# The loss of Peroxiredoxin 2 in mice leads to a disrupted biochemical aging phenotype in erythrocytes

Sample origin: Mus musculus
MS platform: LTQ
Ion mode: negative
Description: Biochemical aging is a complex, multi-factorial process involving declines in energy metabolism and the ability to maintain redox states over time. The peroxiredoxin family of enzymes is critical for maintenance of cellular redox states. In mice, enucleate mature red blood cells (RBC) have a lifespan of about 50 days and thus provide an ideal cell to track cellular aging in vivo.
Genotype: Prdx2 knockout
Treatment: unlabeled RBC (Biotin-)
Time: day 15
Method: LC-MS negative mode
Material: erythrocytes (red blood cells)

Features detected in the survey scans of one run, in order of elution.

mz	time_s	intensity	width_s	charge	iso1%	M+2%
592.7	374	2.2e3	3	-	-	-
626.1	374	1.6e3	4	-	-	-
879.8	375	9.5e3	5	-	-	-
506.0	375	9.4e3	8	-	-	-
819.3	375	7.9e3	8	-	-	-
863.5	375	6.0e3	4	-	-	-
692.6	375	4.0e3	4	-	-	-
324.4	375	3.9e3	4	-	-	-
896.8	375	3.5e3	4	-	-	-
884.1	375	3.1e3	6	1	81	-
369.5	375	2.8e3	2	-	-	-
921.1	375	2.6e3	4	-	-	-
291.3	375	2.5e3	4	-	-	-
895.7	375	1.8e3	4	-	-	-
262.3	375	1.4e3	2	-	-	-
464.4	375	1.1e4	3	-	-	-
848.2	375	1.1e4	10	1	73	-
689.0	375	3.2e3	4	-	-	-
695.0	375	3.1e3	3	-	-	-
395.0	375	3.0e3	3	-	-	-
714.5	375	2.9e3	2	-	-	-
462.4	375	2.5e3	12	-	-	-
811.6	375	2.1e3	3	-	-	-
711.6	375	2.1e3	3	-	-	-
543.4	375	2.1e3	3	-	-	-
726.7	375	2.0e3	4	-	-	-
926.8	375	1.9e3	4	-	-	-
236.9	375	1.9e3	3	-	-	-
218.2	375	1.9e3	8	-	-	-
352.4	375	1.9e3	5	-	-	-
534.9	375	1.5e3	4	-	-	-
841.2	375	8.3e3	7	-	-	-
506.8	375	7.4e3	2	-	-	-
180.2	375	6.9e3	4	-	-	-
868.1	375	6.8e3	7	1	51	-
837.1	375	6.2e3	9	1	65	-
300.4	375	4.8e3	3	-	-	-
344.0	375	4.5e3	3	-	-	-
689.9	375	4.3e3	3	-	-	-
393.8	375	3.7e3	2	-	-	-
